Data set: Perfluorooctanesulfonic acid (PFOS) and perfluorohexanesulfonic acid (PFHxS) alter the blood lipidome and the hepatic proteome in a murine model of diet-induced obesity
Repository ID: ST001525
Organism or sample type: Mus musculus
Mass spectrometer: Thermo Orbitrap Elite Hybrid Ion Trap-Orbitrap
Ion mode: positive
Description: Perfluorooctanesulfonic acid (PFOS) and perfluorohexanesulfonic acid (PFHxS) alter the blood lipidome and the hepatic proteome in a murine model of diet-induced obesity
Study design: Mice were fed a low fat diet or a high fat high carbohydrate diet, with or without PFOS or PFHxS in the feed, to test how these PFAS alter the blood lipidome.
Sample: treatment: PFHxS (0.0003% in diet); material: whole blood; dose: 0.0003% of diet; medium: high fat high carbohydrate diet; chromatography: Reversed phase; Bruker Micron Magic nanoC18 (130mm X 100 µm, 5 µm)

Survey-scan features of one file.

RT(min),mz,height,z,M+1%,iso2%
39.63,783.185,1.9e3,-,-,-
39.63,710.166,1.3e3,-,-,-
39.63,684.007,1.1e3,-,-,-
39.63,442.011,1.1e3,-,-,-
39.63,354.620,1.1e3,-,-,-
39.63,421.992,1.0e3,-,-,-
39.63,367.070,9.6e2,-,-,-
39.63,354.631,9.2e2,-,-,-
39.63,860.600,7.9e2,-,-,-
39.69,447.099,5.6e3,-,-,-
39.69,567.050,1.3e3,-,-,-
39.69,623.092,1.1e3,-,-,-
39.69,413.267,1.1e3,-,-,-
39.69,874.201,8.6e2,-,-,-
39.73,363.022,1.4e3,-,-,-
39.73,493.014,1.0e3,-,-,-
39.73,581.084,9.5e2,-,-,-
39.73,641.069,8.9e2,-,-,-
39.73,384.987,8.1e2,-,-,-
39.73,831.555,7.9e2,-,-,-
39.73,800.615,7.8e2,-,-,-
39.73,476.040,6.6e2,-,-,-
39.75,637.107,5.0e3,1,50,-
39.75,355.330,1.2e3,-,-,-
39.75,513.107,1.1e3,-,-,-
39.75,395.277,8.5e2,-,-,-
39.75,784.185,8.3e2,-,-,-
39.75,533.079,7.2e2,-,-,-
39.79,420.992,3.5e3,-,-,-
39.79,605.136,3.4e3,-,-,-
39.79,565.053,3.1e3,-,-,-
39.79,580.105,2.8e3,-,-,-
39.79,579.291,2.2e3,-,-,-
39.79,582.102,1.1e3,-,-,-
39.79,386.969,1.0e3,-,-,-
39.79,714.107,1.0e3,-,-,-
39.79,400.343,9.9e2,-,-,-
39.79,763.431,9.6e2,-,-,-
39.79,858.184,8.7e2,-,-,-
39.79,791.561,7.7e2,-,-,-
39.79,501.087,6.7e2,-,-,-
39.83,431.069,7.8e3,-,-,-
39.83,457.083,2.2e3,-,-,-
39.83,403.018,1.5e3,-,-,-
39.83,354.697,9.5e2,-,-,-
39.83,746.604,6.5e2,-,-,-
39.85,483.151,1.2e3,-,-,-
39.85,355.466,1.1e3,-,-,-
39.85,467.120,8.2e2,-,-,-
39.85,582.245,8.0e2,-,-,-
39.85,355.395,7.0e2,-,-,-
39.88,403.964,8.8e3,-,-,-
39.88,631.352,1.4e3,-,-,-
39.88,675.378,1.3e3,-,-,-
39.88,354.656,1.0e3,-,-,-
39.88,537.966,8.5e2,-,-,-
39.88,621.113,7.9e2,-,-,-
39.88,591.120,7.6e2,-,-,-
39.91,784.583,4.4e3,-,-,-
39.91,835.501,1.9e3,-,-,-
39.91,813.519,1.3e3,-,-,-
39.91,543.154,8.5e2,-,-,-
39.94,791.475,2.2e3,1,41,-
39.94,769.494,1.9e3,-,-,-
39.94,786.520,1.1e3,-,-,-
39.94,355.565,7.2e2,-,-,-
39.98,551.018,7.1e3,-,-,-
39.98,747.448,2.7e3,1,39,-
39.98,725.467,1.7e3,-,-,-
39.98,355.380,1.3e3,-,-,-
39.98,355.496,1.3e3,-,-,-
39.98,742.493,1.1e3,-,-,-
39.98,354.761,8.3e2,-,-,-
39.98,369.049,6.9e2,-,-,-
40.00,703.423,2.5e3,-,-,-
40.00,355.480,9.7e2,-,-,-
40.00,531.101,8.6e2,-,-,-
40.00,354.708,8.5e2,-,-,-
40.02,550.021,1.1e4,-,-,-
40.02,659.396,1.9e3,-,-,-
40.02,355.510,1.6e3,-,-,-
40.02,681.441,1.4e3,-,-,-
40.02,354.723,1.1e3,-,-,-
40.02,553.016,9.8e2,-,-,-
40.02,355.417,9.4e2,-,-,-
40.02,361.067,8.3e2,-,-,-
40.02,354.793,8.1e2,-,-,-
40.02,531.063,7.8e2,-,-,-
40.06,547.094,2.5e3,1,43,-
40.06,615.370,1.1e3,-,-,-
40.06,355.485,1.0e3,-,-,-
40.06,557.171,9.0e2,-,-,-
40.11,709.166,3.0e3,-,-,-
40.11,764.196,1.2e3,-,-,-
40.11,384.951,9.6e2,-,-,-
40.11,355.434,8.9e2,-,-,-
40.11,355.599,7.4e2,-,-,-
40.14,355.333,1.7e3,-,-,-
40.14,714.090,7.9e2,-,-,-
40.16,368.992,2.0e3,-,-,-
